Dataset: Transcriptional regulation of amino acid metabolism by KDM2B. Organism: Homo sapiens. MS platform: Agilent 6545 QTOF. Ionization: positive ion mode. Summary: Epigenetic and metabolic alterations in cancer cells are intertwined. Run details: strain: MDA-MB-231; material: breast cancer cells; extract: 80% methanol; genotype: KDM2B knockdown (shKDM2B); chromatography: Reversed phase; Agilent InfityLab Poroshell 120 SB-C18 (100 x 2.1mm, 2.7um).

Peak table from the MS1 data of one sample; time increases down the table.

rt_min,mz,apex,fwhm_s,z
8.87,366.2021,4.9e5,4,1
8.87,290.5969,2.8e5,7,3
8.88,583.5593,6.2e5,4,2
8.88,583.3083,5.5e5,4,2
8.88,290.2694,4.4e5,8,-
8.88,777.4083,4.0e5,3,3
8.88,390.2107,2.1e5,60,-
8.88,319.6201,2.1e5,7,3
8.88,360.2374,1.9e5,9,-
8.88,418.2428,1.8e5,25,-
8.88,434.8998,1.5e5,9,-
8.90,284.6647,4.6e5,5,2
8.90,341.9796,1.8e5,11,3
8.91,272.0332,6.5e5,4,-
8.91,240.0073,5.7e5,5,-
8.91,241.0157,2.5e5,5,-
8.91,304.9442,1.6e5,9,3
8.91,291.2570,1.6e5,5,3
8.91,249.0075,1.5e5,5,-
8.91,261.9064,1.5e5,9,-
8.92,460.1199,2.8e5,5,1
8.92,167.1065,2.0e5,4,-
8.92,225.0426,1.8e5,4,-
8.92,381.0997,1.6e5,6,-
8.94,830.4424,1.9e5,4,3
8.98,258.1692,5.1e5,6,-
8.98,547.3304,2.8e5,4,1
8.98,303.2267,2.2e5,6,-
8.98,213.1114,1.5e5,25,-
8.99,276.1260,5.7e5,4,1
9.02,274.1639,2.3e5,75,-
9.03,481.2117,5.5e5,5,1
9.03,336.2010,3.8e5,9,1
9.03,474.7448,2.9e5,5,2
9.03,774.8868,1.5e5,4,-
9.03,421.3765,1.5e5,7,2
9.04,281.2532,5.3e5,6,3
9.04,107.0524,4.6e5,4,-
9.04,364.2322,3.1e5,11,1
9.04,121.0679,2.6e5,4,-
9.04,129.0909,1.6e5,111,-
9.04,774.6364,1.5e5,4,2
9.04,253.1429,1.5e5,14,-
9.06,157.0858,1.8e5,4,-
9.07,381.1103,7.6e5,6,1
9.07,334.1853,5.1e5,14,1
9.07,295.9289,3.0e5,7,3
9.09,175.9849,4.8e5,123,-
9.09,362.2167,4.4e5,14,1
9.09,204.1016,4.3e5,5,-
9.09,290.1592,2.5e5,36,-
9.09,346.2218,1.8e5,8,1
9.09,369.2335,1.8e5,4,-
9.09,94.0654,1.6e5,184,-
9.10,167.0223,2.2e5,11,-
9.10,243.1222,1.5e5,131,-
9.11,466.5733,2.8e5,4,3
9.11,324.2012,2.0e5,9,-
9.11,648.3798,1.6e5,4,1
9.12,575.1287,8.5e5,5,1
9.12,205.0028,3.7e5,308,-
9.12,333.2063,2.5e5,4,2
9.12,699.3564,2.2e5,4,2
9.12,294.9190,1.7e5,170,-
9.13,352.2319,3.3e5,11,1
9.15,257.0914,2.9e5,5,-
9.15,209.2006,2.3e5,7,1
9.15,315.7800,2.1e5,5,-
9.16,194.1170,4.6e5,343,-
9.16,281.2656,1.6e5,5,3
9.16,223.0959,1.5e5,4,-
9.17,288.1948,2.9e5,82,-
9.17,250.1278,2.2e5,6,-
9.17,810.4088,1.8e5,6,-
9.18,444.2815,1.4e6,5,1
9.18,190.1796,1.1e6,5,-
9.18,278.1933,9.5e5,5,-
9.18,189.1287,7.8e5,5,-
9.18,276.0653,7.5e5,5,-
9.18,107.0857,7.4e5,6,-
9.18,81.0704,6.7e5,5,1
9.18,233.1904,6.0e5,5,-
9.18,245.0466,5.0e5,5,-
9.18,277.1967,4.8e5,5,-
9.18,261.1007,4.1e5,4,-
9.18,229.0740,3.5e5,4,-
9.18,94.0416,3.3e5,5,-
9.18,236.1488,2.1e5,15,-
9.18,248.2020,2.0e5,3,-
9.18,188.1325,1.6e5,3,-
9.19,720.3743,1.1e6,3,3
9.19,291.2690,2.3e5,8,3
9.19,292.2094,1.6e5,3,-
9.19,337.7928,1.5e5,5,-
9.20,294.9409,2.1e5,3,-
9.20,360.2377,2.0e5,11,-
9.22,276.5813,1.6e5,7,-
9.23,562.4989,1.4e6,5,-
9.23,562.0983,1.1e6,5,1
9.23,702.3697,1.1e6,5,2
9.23,515.1679,9.2e5,6,1
9.23,703.1219,6.0e5,6,-
9.23,809.0799,4.3e5,3,3
9.23,215.0696,4.3e5,8,-
9.23,936.1564,4.1e5,5,3
9.23,562.8994,3.4e5,6,-
9.23,346.1852,1.8e5,4,-
9.23,404.2268,1.6e5,75,-
9.24,133.0791,1.0e6,15,-
9.24,426.1690,7.8e5,5,1
9.24,562.6998,7.5e5,5,-
9.24,398.1374,3.7e5,5,1
9.24,295.2484,2.9e5,4,2
9.24,468.7491,2.6e5,6,3
9.24,468.5826,2.3e5,5,3
9.24,403.0921,2.0e5,6,-
9.24,440.1480,1.6e5,4,-
9.25,303.2267,1.9e5,6,-
9.26,453.3432,2.3e5,5,1
9.26,294.9190,1.5e5,4,-
9.27,761.1941,1.4e6,5,1
9.27,381.6012,1.0e6,4,-
9.27,290.5968,4.5e5,8,3
9.27,304.6954,3.0e5,4,2
9.27,410.1371,1.6e5,4,-
9.27,324.2693,1.5e5,8,2
9.29,313.2083,1.3e6,5,2
9.30,200.1834,2.5e5,8,-
9.30,781.4435,1.5e5,6,1
9.31,428.3847,1.3e6,7,2
9.31,745.7132,3.4e5,6,3
9.31,262.2003,2.8e5,6,1
9.31,160.0053,2.8e5,28,-
9.31,322.0995,2.2e5,16,-
9.31,355.0624,1.9e5,24,-
9.32,103.0756,1.1e6,123,-
9.32,222.2056,3.6e5,5,-
9.35,441.9080,1.9e5,10,1
9.38,515.1678,1.2e6,6,1
9.38,311.1213,1.2e6,5,-
9.38,294.9407,5.8e5,8,3
9.38,302.2562,5.6e5,4,2
9.38,355.2195,4.0e5,4,2
9.38,160.0424,3.7e5,3,-
9.38,262.1641,2.6e5,6,-
9.40,344.2058,6.2e5,6,1
9.40,135.0801,6.1e5,4,-
9.42,316.1748,1.2e6,5,1
9.42,481.1740,4.0e5,5,1
9.42,370.2025,2.6e5,6,1
9.43,366.2014,6.7e5,4,1
9.43,290.1593,3.0e5,17,-
9.43,204.1046,2.2e5,4,-
9.43,503.2675,2.0e5,4,3
9.43,145.9896,1.6e5,219,-
9.44,246.1691,2.2e5,31,-
9.45,228.1589,3.3e5,6,-
9.45,632.5692,1.8e5,4,2
9.45,632.8184,1.5e5,3,-
9.46,184.1328,2.3e5,7,-
9.46,247.2006,2.2e5,7,-
9.47,443.4075,1.3e6,8,2
9.47,318.1905,7.1e5,18,1
9.47,321.5979,6.4e5,16,-
9.47,202.1433,3.7e5,6,1
9.47,169.1332,3.5e5,12,-
9.47,291.6036,2.4e5,9,3
9.49,702.6972,1.2e6,4,3
9.49,427.8969,3.1e5,9,-
9.50,360.2002,1.9e5,17,-
9.50,139.1114,1.7e5,18,-
9.50,211.1322,1.5e5,72,-
9.51,611.2733,1.0e6,5,2
9.51,280.1747,6.5e5,6,1
9.51,245.1376,6.3e5,6,-
9.51,290.2694,2.8e5,6,-
9.51,263.1482,1.6e5,4,-
9.52,135.0801,8.0e5,7,-
9.53,325.1210,4.7e5,6,1
9.53,251.1845,2.5e5,11,-
9.54,1103.8491,3.0e5,4,-
9.54,331.1074,2.8e5,7,-
9.54,883.0785,2.5e5,3,-
9.54,1103.5977,2.1e5,4,2
9.54,661.2363,1.5e5,3,1
9.56,375.0980,1.1e6,6,1
9.56,652.4113,6.7e5,4,1
9.56,160.0424,5.1e5,3,-
9.56,398.1733,3.9e5,4,1
9.56,326.7087,2.9e5,4,2
9.56,883.2830,2.7e5,6,-
9.56,438.0526,2.1e5,5,1
9.56,437.0674,2.0e5,5,-
9.56,705.2255,1.8e5,3,1
9.56,292.1749,1.7e5,37,-
9.57,883.4815,2.7e5,5,-
9.57,516.1725,2.2e5,6,-
9.57,528.2868,1.5e5,4,-
9.58,180.1592,1.4e6,4,-
9.58,319.6017,6.2e5,8,3
9.58,107.0704,5.3e5,5,-
9.58,101.0963,3.9e5,35,-
9.58,252.1973,3.6e5,5,-
9.58,323.2610,2.9e5,5,2
9.58,86.0969,2.2e5,6,-
9.59,320.2057,2.4e5,83,-
9.59,775.4144,1.7e5,4,3
9.60,335.1047,5.0e5,7,-
9.60,478.8999,1.9e5,9,2
9.61,232.6886,1.9e5,4,2
9.63,161.0959,2.7e5,6,-
9.63,352.1314,2.6e5,4,-
9.64,377.2325,4.8e5,5,2
9.65,346.2218,4.6e5,7,1
9.65,114.0550,3.3e5,44,-
9.65,316.2109,2.1e5,14,-
9.66,174.1273,3.8e5,349,-
9.66,288.1948,2.7e5,135,-
9.66,322.7873,2.6e5,5,2
9.66,228.1352,1.8e5,6,-
9.66,294.9190,1.7e5,54,-
9.66,443.3896,1.5e5,4,-
9.67,179.0633,1.3e6,203,-
9.67,282.1331,7.3e5,5,-
9.67,262.1640,4.7e5,10,1
9.67,876.8817,4.0e5,6,2
9.67,290.1955,3.8e5,18,-
9.67,440.1477,2.9e5,4,-
9.67,868.3671,2.7e5,6,2
9.67,237.0749,2.3e5,5,-
9.67,234.1328,1.4e5,37,-
9.69,195.0863,3.0e5,19,-
9.70,128.1069,4.7e5,78,-
9.71,479.2850,6.4e5,5,1
9.71,114.0914,3.4e5,26,-
9.71,213.1115,2.4e5,25,-
9.71,390.2473,1.8e5,29,-
9.72,117.1023,4.2e5,89,-
9.72,218.1381,2.0e5,6,-
9.72,112.1121,1.6e5,43,-
9.73,160.0053,3.0e5,32,-
9.73,136.0212,2.9e5,10,-
9.73,358.2691,2.5e5,3,-
9.73,235.1682,1.7e5,47,-
9.73,258.1328,1.6e5,7,-
9.75,174.1848,9.3e5,3,-
9.75,513.1468,2.6e5,4,1
9.77,169.0857,8.7e5,6,-
9.77,464.3733,6.9e5,35,1
9.77,893.4785,4.5e5,5,2
9.77,141.0907,4.2e5,14,-
9.77,360.2374,3.4e5,16,1
9.77,204.1225,3.0e5,5,1
9.77,391.2838,1.6e5,30,-
9.77,139.0752,1.6e5,8,-
9.78,232.1534,7.3e5,7,1
9.78,113.0596,4.4e5,6,-
9.78,188.1292,1.7e5,38,-
9.79,101.0600,1.4e6,5,-
9.79,236.1849,1.3e6,5,1
9.79,357.2344,1.3e6,4,2
9.79,208.1539,8.2e5,5,-
9.79,125.0960,6.8e5,8,-
9.79,131.1064,4.0e5,5,-
9.79,93.0702,2.3e5,9,-
9.79,410.1372,1.9e5,4,1
9.79,348.7219,1.8e5,4,-
9.80,151.1113,5.3e5,9,-
9.80,258.1692,3.7e5,5,-
9.80,696.4358,2.2e5,4,1
9.80,246.2055,2.2e5,6,-
9.80,186.1483,1.6e5,9,-
9.80,303.2267,1.6e5,5,-
9.80,812.3583,1.5e5,5,2
9.82,213.1593,2.8e5,18,-
9.83,404.2632,3.0e5,25,-
9.84,256.1539,1.7e5,6,-
9.85,239.6963,5.7e5,4,2
9.85,315.1427,3.8e5,4,-
9.85,197.1166,1.6e5,145,-
9.86,868.1367,3.4e5,4,3
9.88,376.2321,5.1e5,23,-
9.88,399.2456,4.5e5,4,2
9.88,324.2872,3.8e5,6,2
9.88,308.2740,2.6e5,6,2
9.89,555.2854,5.5e5,5,1
9.90,215.1270,5.7e5,13,-
9.90,260.1848,5.6e5,12,1
9.90,229.1427,2.1e5,8,-
9.91,276.1801,6.0e5,11,1
9.91,348.2007,3.1e5,42,1
9.92,172.1521,9.5e5,77,-
9.92,248.1489,4.4e5,11,-
9.92,379.2700,2.5e5,5,-
9.92,111.0804,2.1e5,61,-
9.92,518.2593,1.7e5,5,2
9.93,365.2901,3.0e5,4,-
9.93,239.5469,2.2e5,5,3
9.95,358.8167,6.6e5,5,2
9.95,203.1271,6.0e5,6,-
9.95,211.0932,3.2e5,6,-
9.95,185.1169,2.1e5,23,-
9.96,217.1431,1.2e6,6,1
9.96,189.1118,6.7e5,7,-
9.96,153.0906,2.0e5,207,-
9.97,296.0837,8.7e5,4,1
9.97,243.0871,8.4e5,5,-
9.97,290.1593,3.4e5,13,1
9.97,183.1012,1.8e5,56,-
9.98,86.0969,2.6e5,31,-
10.03,379.2474,9.7e5,4,2
10.03,552.2903,8.7e5,4,3
10.03,827.9319,1.9e5,4,2
10.03,404.2267,1.8e5,11,-
10.04,400.1210,1.3e6,6,1
10.04,83.0860,4.1e5,167,-
10.04,486.0054,3.1e5,4,1
10.04,299.1481,2.2e5,4,-
10.04,358.2211,1.8e5,41,-
10.04,432.2582,1.5e5,184,-
10.04,454.9871,1.5e5,5,-
10.06,372.3400,1.9e5,5,2
10.08,246.1691,1.8e5,46,-
10.09,230.1743,3.3e5,13,-
10.09,195.1374,2.9e5,23,1
10.09,421.2589,2.8e5,5,2
10.10,295.2568,9.5e5,6,3
10.10,213.1479,2.2e5,14,-
10.10,258.2056,1.9e5,12,-
10.11,425.7845,7.3e5,4,2
10.11,442.3821,6.1e5,6,2
10.12,169.0856,3.6e5,18,-
10.13,190.1434,4.7e5,6,-
10.13,137.0957,2.3e5,12,-
10.15,173.1168,2.8e5,6,-
10.15,335.1046,1.8e5,6,-
10.15,509.0364,1.6e5,5,-
10.16,478.1065,1.2e6,5,1
10.16,160.0424,4.5e5,3,-
10.16,297.0898,2.5e5,5,1
10.16,510.0441,2.0e5,4,1
10.16,781.7489,1.6e5,5,3
10.16,278.1591,1.5e5,21,-
10.17,903.4481,2.4e5,6,2
10.17,180.1013,1.5e5,182,-
10.18,314.1278,1.6e5,4,-
10.19,227.1272,2.8e5,15,-
10.19,452.2013,2.5e5,4,1
10.19,652.5847,1.9e5,4,2
10.19,652.3317,1.7e5,4,2
10.19,207.1585,1.5e5,6,-
10.21,450.1690,4.6e5,5,1
10.21,257.1375,1.5e5,26,-
10.22,253.5625,2.4e5,6,3
10.23,163.0751,9.7e5,10,1
10.23,401.2619,5.2e5,5,2
10.23,334.2219,4.8e5,6,-
10.23,262.1641,3.8e5,9,1
10.23,200.1640,2.2e5,3,-
10.23,300.1799,2.1e5,19,-
10.23,480.2068,1.4e5,5,-
10.24,304.2105,3.8e5,11,1
10.24,325.1208,3.6e5,4,1
10.24,306.1904,3.5e5,30,-
10.24,243.5587,3.3e5,6,3
10.24,290.1956,2.1e5,16,-
10.24,486.1348,2.0e5,4,1
10.24,211.1322,1.7e5,102,-
10.24,370.1784,1.6e5,4,-
10.24,454.1639,1.5e5,5,-
10.25,241.2028,4.1e5,5,2
10.25,278.2322,3.7e5,4,-
10.25,373.8401,2.4e5,6,2
10.25,193.1217,1.9e5,15,-
10.25,404.2267,1.6e5,16,-
10.26,365.8241,9.2e5,5,2
10.26,244.2189,4.8e5,5,3
10.28,134.9963,4.2e5,73,-
10.28,402.2473,2.2e5,34,1
10.28,443.2722,2.0e5,4,2
10.28,177.1482,1.6e5,5,-
10.29,374.2158,2.7e5,85,1
10.29,229.1903,2.2e5,4,-
10.31,340.2584,4.0e5,4,2
10.31,940.4339,1.5e5,4,3
10.32,246.7037,8.4e5,4,2
10.32,143.1427,4.3e5,5,-
10.32,129.1272,2.4e5,4,-
10.32,213.1955,1.8e5,8,-
10.32,161.1531,1.7e5,3,-
10.34,126.1276,1.7e5,10,-
10.34,139.1114,1.5e5,12,-
10.36,290.5851,4.3e5,5,3
10.36,435.3735,3.1e5,5,2
10.37,362.2168,5.0e5,17,1
10.37,334.1855,4.9e5,11,1
10.37,251.0463,2.0e5,11,1
10.37,290.1592,1.7e5,13,-
10.38,344.7827,4.6e5,4,2
10.38,160.0053,3.3e5,41,-
